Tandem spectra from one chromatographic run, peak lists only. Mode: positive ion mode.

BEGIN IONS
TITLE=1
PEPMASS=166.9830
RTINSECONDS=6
84.9586 100
84.9644 45
77.0432 23
103.0229 6
85.9634 5
END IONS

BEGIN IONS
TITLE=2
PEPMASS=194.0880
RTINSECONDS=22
135.0447 100
107.0529 73
107.0483 24
152.9334 8
112.0398 8
108.0543 7
79.0538 6
96.9359 6
131.0033 6
109.0990 5
136.0451 5
END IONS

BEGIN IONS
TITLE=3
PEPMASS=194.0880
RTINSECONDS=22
135.0451 100
107.0488 45
107.0549 37
136.0486 10
152.1401 7
79.9927 5
108.0543 4
END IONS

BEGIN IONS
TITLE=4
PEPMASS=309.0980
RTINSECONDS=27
250.9009 100
209.8725 71
130.0509 43
113.0755 31
100.0455 24
204.9846 19
208.0642 17
109.0348 16
185.8995 16
227.8844 14
174.0621 14
162.0472 13
84.0411 12
119.0533 10
179.0965 9
162.0676 9
239.0817 8
220.0752 8
69.0376 7
272.9226 7
218.8777 7
162.0560 7
183.9423 7
226.9175 6
144.0236 6
254.9165 6
97.0317 6
111.0419 6
180.0560 6
204.9431 6
81.0264 5
178.0806 5
191.0820 5
210.8721 5
246.1600 5
135.0621 5
END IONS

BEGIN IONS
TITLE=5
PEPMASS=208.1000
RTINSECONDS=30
84.9623 100
149.0625 83
107.0506 62
107.0562 31
105.0725 28
164.0796 15
121.0629 12
133.0583 12
165.0242 9
150.0641 8
124.0864 7
93.0740 7
95.0517 6
100.9600 6
119.0101 6
125.0983 6
138.9617 6
120.9487 6
END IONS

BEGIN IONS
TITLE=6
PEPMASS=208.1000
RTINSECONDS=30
84.9599 100
107.0509 26
104.9553 11
108.0504 7
151.0761 7
72.0827 6
131.0533 6
92.9435 5
179.0899 5
149.0595 5
138.9665 5
120.9576 4
163.0233 4
END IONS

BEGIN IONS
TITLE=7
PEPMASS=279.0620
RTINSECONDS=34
201.0459 100
202.0505 10
173.0501 5
END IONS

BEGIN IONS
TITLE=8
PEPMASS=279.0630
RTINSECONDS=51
201.0467 100
202.0519 13
END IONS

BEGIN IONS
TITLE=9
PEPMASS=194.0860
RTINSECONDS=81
135.0445 100
107.0464 29
107.0548 13
116.9805 9
END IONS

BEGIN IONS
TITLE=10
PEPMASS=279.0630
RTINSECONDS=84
201.0450 100
201.0533 33
202.0511 6
173.0525 5
END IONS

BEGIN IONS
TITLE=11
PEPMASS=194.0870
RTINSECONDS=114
135.0437 100
107.0508 38
135.1093 14
108.0624 10
107.0416 9
114.9365 6
108.0539 5
113.9613 5
116.9924 5
121.0833 5
136.0471 5
END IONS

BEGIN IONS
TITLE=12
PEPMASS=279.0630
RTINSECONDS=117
201.0477 100
202.0528 12
END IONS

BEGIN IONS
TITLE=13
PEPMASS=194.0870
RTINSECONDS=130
135.0431 100
107.0484 39
135.0526 23
107.0545 12
108.0519 9
136.0495 7
134.0961 5
135.0927 5
81.9620 4
112.0048 4
END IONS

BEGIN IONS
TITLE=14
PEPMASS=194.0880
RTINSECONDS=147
135.0447 100
107.0479 50
107.0562 39
135.0923 11
91.0562 8
68.0485 7
111.9507 7
135.0997 7
112.0070 6
134.0973 6
136.0495 6
END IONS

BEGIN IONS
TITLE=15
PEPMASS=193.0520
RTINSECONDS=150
107.0525 100
135.0441 57
133.0381 21
135.0548 13
77.0379 11
67.0239 9
171.2233 7
114.0569 7
107.9693 6
134.9928 5
END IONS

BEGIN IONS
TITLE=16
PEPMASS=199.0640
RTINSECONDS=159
116.9785 100
72.9877 37
116.9268 28
117.9340 26
72.9372 23
140.9655 17
96.9679 17
96.9634 14
97.9756 13
117.9598 9
117.9734 9
72.9421 8
112.0588 7
98.0962 7
159.0331 7
113.9664 6
89.9351 6
142.9066 6
154.0689 6
79.0593 6
89.9410 6
71.9364 5
81.0696 5
104.0084 5
115.0012 5
124.8944 5
END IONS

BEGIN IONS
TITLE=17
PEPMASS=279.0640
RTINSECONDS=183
201.0460 100
202.0524 9
173.0491 4
END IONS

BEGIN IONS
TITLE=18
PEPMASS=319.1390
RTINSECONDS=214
262.1471 100
231.8658 92
116.0763 72
241.1365 55
262.1648 43
208.8293 38
218.9197 38
225.8992 38
233.0242 38
237.1147 38
204.1416 36
196.9495 34
263.1109 34
END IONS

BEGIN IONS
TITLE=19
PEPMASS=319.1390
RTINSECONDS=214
236.9608 100
214.1146 58
237.1142 52
257.1531 33
279.0934 29
231.8588 28
237.8644 27
238.1161 27
304.1208 26
233.0788 25
138.0653 24
138.0869 24
232.8852 24
END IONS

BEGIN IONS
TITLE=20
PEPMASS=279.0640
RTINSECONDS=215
201.0472 100
202.0513 11
END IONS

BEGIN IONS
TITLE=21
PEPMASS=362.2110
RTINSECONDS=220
262.8643 100
284.8823 73
276.8906 54
306.9632 48
316.0865 39
344.1812 38
359.7036 38
153.0588 35
164.1083 35
224.0366 35
280.8744 34
304.9120 34
206.0162 31
275.9440 31
281.0687 31
303.2421 28
345.1578 28
122.0948 25
END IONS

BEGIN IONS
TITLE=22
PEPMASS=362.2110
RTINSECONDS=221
189.0841 100
120.0851 36
310.9966 35
316.1934 35
85.0758 34
140.0854 34
203.0461 31
166.0603 26
260.3138 26
256.8962 25
302.8921 25
123.1399 23
176.0845 23
231.0569 23
281.0281 23
END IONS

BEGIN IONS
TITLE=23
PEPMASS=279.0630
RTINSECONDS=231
201.0469 100
202.0581 7
202.0477 5
END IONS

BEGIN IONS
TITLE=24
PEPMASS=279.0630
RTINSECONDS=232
201.0469 100
173.0561 4
END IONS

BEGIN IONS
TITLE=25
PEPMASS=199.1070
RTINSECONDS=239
116.9760 100
117.9329 32
89.9438 18
184.1120 18
96.9658 14
113.9624 12
96.9590 12
71.9310 12
116.9327 12
72.9860 11
72.9369 10
109.0825 9
133.1047 9
72.9416 8
121.9536 6
127.0587 6
142.0994 6
97.9650 5
119.0798 5
END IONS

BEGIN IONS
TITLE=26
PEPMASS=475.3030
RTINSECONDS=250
319.9522 100
343.0173 67
344.8334 52
466.2221 48
220.8603 46
248.1744 41
431.1513 41
END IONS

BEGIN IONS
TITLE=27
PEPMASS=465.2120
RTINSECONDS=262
263.0748 100
465.2056 86
320.9138 44
175.0311 30
338.9863 30
428.7542 28
296.9733 26
367.1420 26
135.1181 25
425.2234 25
315.9299 22
388.8117 22
403.2080 22
END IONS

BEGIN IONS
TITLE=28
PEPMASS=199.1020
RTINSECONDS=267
116.9771 100
89.9392 30
116.9264 24
72.9873 20
96.9601 19
72.9380 18
112.9594 13
100.9595 10
100.9543 9
144.0819 7
109.0788 7
163.9787 7
55.9350 6
71.9300 6
117.9357 6
142.1023 6
74.9905 6
122.9411 6
93.0777 5
END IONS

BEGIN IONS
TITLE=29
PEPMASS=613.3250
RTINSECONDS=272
542.2087 100
153.0639 57
497.1706 51
345.8144 43
411.0315 38
531.1126 38
531.9490 38
END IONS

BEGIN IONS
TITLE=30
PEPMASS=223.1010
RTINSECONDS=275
97.9706 100
96.9387 35
100.9337 17
140.9714 15
137.9638 14
105.0700 11
126.0874 11
109.0777 9
111.0885 9
107.0488 7
81.0373 7
183.0387 7
141.9565 6
96.9696 6
56.9373 5
121.0303 5
122.9885 5
127.0547 5
137.9568 5
177.1190 5
107.0862 5
56.9427 5
97.9480 5
119.0840 5
139.0287 5
148.0896 5
153.9122 5
END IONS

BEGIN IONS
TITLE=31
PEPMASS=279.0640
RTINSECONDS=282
201.0473 100
202.0501 11
END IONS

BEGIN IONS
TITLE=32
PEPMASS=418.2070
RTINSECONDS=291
418.2126 100
209.1123 96
276.0565 86
251.0716 64
376.2168 64
216.1062 46
140.0676 45
264.8597 45
229.9746 41
161.0987 38
135.0786 35
191.1077 35
227.0856 35
193.2011 33
335.8036 33
376.1950 33
293.1114 32
307.1826 32
336.9764 32
267.8230 30
349.1765 30
180.0396 29
287.0047 29
296.8224 29
END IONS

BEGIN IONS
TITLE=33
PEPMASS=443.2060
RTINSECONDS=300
401.2169 100
402.2487 89
408.1625 64
258.1320 51
301.9931 47
340.0013 44
313.1053 37
135.0882 37
194.9369 33
204.0706 29
135.0792 28
151.0502 27
305.0870 26
329.1662 26
181.0651 25
210.1227 25
216.1071 25
150.0695 24
162.9170 24
403.1518 23
130.0467 22
138.0897 22
211.0700 21
147.0666 20
299.1429 20
358.7872 20
271.1004 19
173.0928 18
229.0418 18
401.1957 18
115.0568 17
239.0343 17
316.8151 17
339.1703 17
362.8355 17
402.2112 17
END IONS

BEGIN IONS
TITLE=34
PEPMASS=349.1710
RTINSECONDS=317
220.8876 100
221.1237 71
277.1485 69
262.8740 44
291.1227 41
331.2032 38
160.0494 35
203.0649 32
331.1807 31
131.0022 29
135.0067 29
239.1461 29
309.0788 29
184.9585 28
121.0660 26
124.9965 26
262.8917 26
266.0592 26
308.0419 26
END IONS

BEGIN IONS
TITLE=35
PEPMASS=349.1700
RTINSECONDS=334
291.1570 100
221.1104 52
291.1700 40
331.1889 36
309.1193 34
193.0871 31
143.0070 28
235.0879 28
289.0868 27
331.2032 22
301.9107 21
220.8750 20
209.0309 17
182.1562 17
209.0807 17
218.9741 17
292.1503 17
220.8826 16
157.9028 15
182.9726 15
185.8938 15
230.2534 15
249.0790 15
262.1139 15
267.9562 15
END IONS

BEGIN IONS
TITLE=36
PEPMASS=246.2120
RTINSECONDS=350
88.0762 100
106.0870 76
228.2342 62
102.0913 60
124.0869 29
70.0665 25
202.2201 21
70.0611 14
124.0946 14
165.0877 12
203.2218 12
184.2053 10
71.0832 9
228.2480 9
148.0897 8
134.1008 6
125.1266 5
85.1027 5
93.0737 5
135.0797 5
148.0812 5
89.0769 5
203.2321 4
159.0009 4
END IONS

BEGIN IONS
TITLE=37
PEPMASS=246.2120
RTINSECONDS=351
88.0766 100
228.2343 82
102.0922 50
106.0847 34
70.0655 25
202.2206 22
229.2423 21
106.0928 16
124.0899 13
102.1025 9
89.0857 5
END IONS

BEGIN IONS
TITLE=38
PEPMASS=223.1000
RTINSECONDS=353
97.9677 100
140.9627 40
141.9596 17
93.9777 17
97.9486 17
56.9485 12
137.9623 9
97.9914 8
95.0527 7
138.9748 6
55.9335 6
112.9703 5
96.9753 5
122.9751 5
141.9365 5
98.9928 5
100.9296 5
101.9516 5
208.1112 5
194.1010 5
95.9738 4
122.0798 4
150.0969 4
END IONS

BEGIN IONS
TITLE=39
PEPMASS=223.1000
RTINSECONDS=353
97.9682 100
97.9748 38
140.9657 22
109.0707 19
122.9494 19
139.0379 16
96.9389 14
150.0387 13
165.0809 11
183.0406 10
117.0731 9
141.9598 9
97.0639 8
101.9510 8
93.9754 8
56.9425 7
93.0689 7
137.9763 7
191.0004 7
66.9635 7
84.9614 7
208.0290 7
97.9438 6
119.0831 6
194.0041 6
100.9309 6
109.9688 6
123.0674 6
141.9341 6
END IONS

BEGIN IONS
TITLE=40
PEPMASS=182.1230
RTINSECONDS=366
114.0905 100
97.9681 28
96.0844 25
79.0553 22
114.0998 20
69.0735 13
77.0405 12
98.9662 9
100.9616 7
68.0516 7
115.1010 6
74.9524 5
94.0651 5
117.9293 4
139.9929 4
69.0682 4
END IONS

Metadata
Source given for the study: cover crops
Preparation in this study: Root exudates analyzed by UPLC coupled to Xevo G2-XS Q-TOF mass spectrometer in fast DDA mode.
This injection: material: root exudate
Study: CoverCrop RootExudates LCMS/MS DDA
Keywords: cover crops
Repository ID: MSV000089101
